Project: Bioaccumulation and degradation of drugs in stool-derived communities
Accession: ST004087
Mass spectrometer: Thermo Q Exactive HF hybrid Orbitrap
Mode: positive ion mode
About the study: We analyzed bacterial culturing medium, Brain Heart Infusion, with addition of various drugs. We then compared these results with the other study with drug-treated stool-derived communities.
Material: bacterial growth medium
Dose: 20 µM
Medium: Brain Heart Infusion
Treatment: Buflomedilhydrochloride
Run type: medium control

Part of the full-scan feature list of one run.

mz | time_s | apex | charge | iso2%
259.1442 | 117 | 4.9e5 | - | -
701.3868 | 117 | 4.7e5 | - | -
641.3291 | 117 | 4.5e5 | - | -
370.0695 | 117 | 4.5e5 | - | -
146.1288 | 117 | 4.4e5 | - | -
330.1812 | 117 | 3.9e5 | - | -
339.1663 | 117 | 3.8e5 | - | -
449.2006 | 117 | 3.2e5 | - | -
303.1703 | 117 | 2.4e6 | 1 | -
544.2403 | 117 | 2.1e6 | 1 | -
262.0975 | 117 | 1.8e6 | - | -
128.1071 | 117 | 1.6e6 | - | -
242.1863 | 117 | 1.3e6 | - | -
479.2114 | 117 | 1.2e6 | 1 | -
115.0868 | 117 | 5.2e5 | - | -
245.1283 | 117 | 5.1e5 | - | -
574.2863 | 117 | 4.7e5 | - | -
234.1335 | 117 | 3.8e5 | - | -
152.1182 | 117 | 3.5e5 | - | -
374.1824 | 117 | 3.0e5 | - | -
125.0711 | 118 | 4.1e6 | 1 | 8
90.0916 | 118 | 2.2e6 | - | -
190.1073 | 118 | 2.0e6 | 1 | -
70.0656 | 118 | 1.9e6 | - | -
264.1343 | 118 | 1.6e6 | 1 | -
392.2545 | 118 | 1.5e6 | 1 | -
604.3343 | 118 | 1.3e6 | 1 | -
151.0866 | 118 | 9.9e5 | - | -
287.1712 | 118 | 9.2e5 | - | -
295.1288 | 118 | 9.2e5 | - | -
239.1390 | 118 | 9.0e5 | - | -
572.3654 | 118 | 7.8e5 | 1 | -
318.2175 | 118 | 7.6e5 | - | -
230.1863 | 118 | 7.6e5 | - | -
248.1394 | 118 | 6.8e5 | - | -
160.1332 | 118 | 5.5e5 | - | -
193.0973 | 118 | 4.8e5 | - | -
443.3230 | 118 | 4.8e5 | - | -
150.0662 | 118 | 4.2e5 | - | -
428.2505 | 118 | 4.0e5 | - | -
257.1496 | 118 | 4.0e5 | - | -
198.1126 | 118 | 3.8e5 | - | -
177.1023 | 118 | 3.7e5 | - | -
332.1815 | 118 | 3.5e5 | - | -
342.1809 | 118 | 3.3e5 | - | -
358.1975 | 118 | 3.3e5 | - | -
400.2553 | 118 | 3.2e5 | - | -
431.2653 | 118 | 3.2e5 | - | -
188.0705 | 118 | 3.0e5 | - | -
175.0866 | 118 | 2.2e6 | - | -
203.1026 | 118 | 2.2e6 | 1 | -
172.1080 | 118 | 2.1e6 | - | -
239.1753 | 118 | 2.1e6 | 1 | -
475.2926 | 118 | 1.5e6 | 1 | -
552.3755 | 118 | 1.1e6 | 1 | -
206.0845 | 118 | 1.0e6 | - | -
283.1287 | 118 | 7.7e5 | - | -
184.0968 | 118 | 7.2e5 | - | -
512.2873 | 118 | 5.0e5 | 1 | -
246.1334 | 118 | 4.9e5 | - | -
259.1035 | 118 | 4.7e5 | - | -
228.1343 | 118 | 4.5e5 | - | -
442.3104 | 118 | 4.4e5 | - | -
225.1597 | 118 | 4.3e5 | - | -
208.1556 | 118 | 3.8e5 | - | -
275.1600 | 118 | 3.6e5 | - | -
544.2763 | 118 | 3.5e5 | - | -
152.0819 | 118 | 3.2e5 | - | -
434.2765 | 118 | 3.0e5 | - | -
345.2580 | 119 | 2.2e6 | 1 | -
60.0643 | 119 | 2.0e6 | - | -
402.3074 | 119 | 1.9e6 | 1 | -
211.1189 | 119 | 1.5e6 | - | -
313.1546 | 119 | 1.4e6 | 1 | -
117.1024 | 119 | 9.6e5 | - | -
60.0579 | 119 | 7.5e5 | - | -
177.1386 | 119 | 6.4e5 | - | -
84.0560 | 119 | 5.2e5 | - | -
213.1596 | 119 | 5.0e5 | - | -
114.0551 | 119 | 4.7e5 | - | -
390.1757 | 119 | 4.4e5 | - | -
75.0688 | 119 | 4.4e5 | - | -
212.0739 | 119 | 3.3e5 | - | -
138.1026 | 119 | 8.4e5 | - | -
147.0552 | 119 | 8.1e5 | - | -
298.1146 | 119 | 8.1e5 | - | -
158.0924 | 119 | 4.4e5 | - | -
285.1345 | 119 | 4.1e6 | 1 | -
169.0971 | 119 | 3.3e6 | 1 | -
127.0727 | 119 | 2.1e6 | - | -
303.1340 | 119 | 9.2e5 | 1 | -
273.1321 | 119 | 5.3e5 | - | -
252.1473 | 120 | 3.0e6 | - | -
62.7868 | 120 | 2.9e6 | - | -
131.0947 | 120 | 2.7e6 | - | -
62.7879 | 120 | 2.0e6 | - | -
594.3974 | 120 | 1.6e6 | 1 | -
109.0762 | 120 | 1.5e6 | - | -
299.1964 | 120 | 1.1e6 | - | -
351.0749 | 120 | 1.1e6 | - | -
110.0715 | 120 | 8.2e5 | - | -
473.3446 | 120 | 7.0e5 | - | -
626.3680 | 120 | 6.9e5 | - | -
215.1023 | 120 | 4.9e5 | - | -
148.1080 | 120 | 4.2e5 | - | -
223.1552 | 120 | 4.0e5 | - | -
158.1540 | 120 | 3.9e5 | - | -
366.2366 | 120 | 3.8e5 | - | -
309.2031 | 120 | 3.8e5 | - | -
235.1077 | 120 | 3.7e5 | - | -
231.1449 | 120 | 3.7e5 | - | -
63.0377 | 120 | 3.6e5 | - | -
511.2764 | 120 | 3.3e5 | - | -
137.1413 | 120 | 3.3e5 | - | -
184.1444 | 120 | 3.2e5 | - | -
746.4194 | 120 | 3.3e6 | 1 | -
200.0917 | 120 | 2.1e6 | - | -
441.3071 | 120 | 1.9e6 | - | -
370.2084 | 120 | 1.8e6 | 1 | -
186.0872 | 120 | 1.7e6 | - | -
169.0607 | 120 | 1.6e6 | - | -
100.0508 | 120 | 1.4e6 | - | -
99.0556 | 120 | 9.1e5 | - | -
625.3666 | 120 | 8.8e5 | - | -
215.0484 | 120 | 8.2e5 | - | -
221.0919 | 120 | 7.8e5 | - | -
252.1696 | 120 | 7.6e5 | - | -
198.1601 | 120 | 5.0e5 | - | -
839.5230 | 120 | 4.9e5 | - | -
189.1021 | 120 | 4.4e5 | - | -
291.1160 | 120 | 4.3e5 | - | -
155.0451 | 120 | 4.0e5 | - | -
219.1239 | 120 | 3.4e5 | - | -
96.0447 | 120 | 3.2e5 | - | -
172.0716 | 120 | 3.2e5 | - | -
643.3810 | 120 | 3.1e5 | - | -
264.1706 | 121 | 2.1e6 | 1 | -
247.1189 | 121 | 1.6e6 | - | -
518.2589 | 121 | 1.4e6 | 1 | -
333.1811 | 121 | 8.7e5 | - | -
273.1599 | 121 | 7.5e5 | - | -
534.2325 | 121 | 7.4e5 | - | -
241.1545 | 121 | 5.8e5 | - | -
871.4928 | 121 | 5.1e5 | - | -
271.1440 | 121 | 4.7e5 | - | -
280.9954 | 121 | 4.4e5 | - | -
81.0451 | 121 | 4.4e5 | - | -
124.0671 | 121 | 4.2e5 | - | -
199.1189 | 121 | 4.0e5 | - | -
124.0699 | 121 | 3.1e5 | - | -
301.1660 | 121 | 3.1e5 | - | -
300.1444 | 121 | 3.1e5 | - | -
237.1233 | 121 | 4.3e6 | 1 | 6
362.1934 | 121 | 1.0e6 | - | -
196.0968 | 121 | 1.0e6 | - | -
588.4330 | 121 | 5.2e5 | - | -
550.1956 | 121 | 5.0e5 | - | -
217.1294 | 121 | 4.7e5 | - | -
144.1019 | 121 | 3.7e5 | - | -
470.2613 | 121 | 3.5e5 | - | -
740.4555 | 121 | 3.4e6 | 1 | 12
200.1029 | 121 | 2.6e6 | 1 | -
419.2148 | 121 | 2.6e6 | - | -
239.1391 | 121 | 1.6e6 | 1 | -
163.1230 | 121 | 1.2e6 | - | -
627.3169 | 121 | 1.2e6 | 1 | -
554.3297 | 121 | 1.2e6 | 1 | -
671.4128 | 121 | 8.6e5 | - | -
366.2250 | 121 | 7.3e5 | - | -
310.1874 | 121 | 6.9e5 | - | -
221.1283 | 121 | 6.7e5 | - | -
607.3199 | 121 | 6.3e5 | - | -
572.3450 | 121 | 6.0e5 | - | -
390.2233 | 121 | 4.3e5 | - | -
165.1135 | 121 | 4.2e5 | - | -
283.1652 | 121 | 3.5e5 | - | -
223.0937 | 122 | 3.9e6 | - | -
61.2968 | 122 | 1.1e6 | - | -
127.0867 | 122 | 1.1e6 | - | -
328.1657 | 122 | 9.8e5 | - | -
287.1421 | 122 | 7.3e5 | - | -
267.1686 | 122 | 6.4e5 | - | -
345.1107 | 122 | 6.4e5 | - | -
429.3072 | 122 | 5.4e5 | - | -
199.0714 | 122 | 5.3e5 | - | -
113.0478 | 122 | 5.2e5 | - | -
207.1128 | 122 | 4.9e5 | - | -
259.1290 | 122 | 4.4e5 | - | -
152.0706 | 122 | 3.8e5 | - | -
453.2822 | 122 | 3.5e5 | - | -
241.1004 | 122 | 3.1e5 | - | -
489.3648 | 122 | 3.4e6 | 1 | -
216.0979 | 122 | 2.5e6 | 1 | -
303.2391 | 122 | 2.3e6 | 1 | -
61.2958 | 122 | 1.5e6 | - | -
246.1834 | 122 | 8.3e5 | - | -
491.2864 | 122 | 5.6e5 | - | -
137.0709 | 122 | 5.2e5 | - | -
240.1017 | 122 | 4.9e5 | - | -
692.3981 | 122 | 4.6e5 | 1 | -
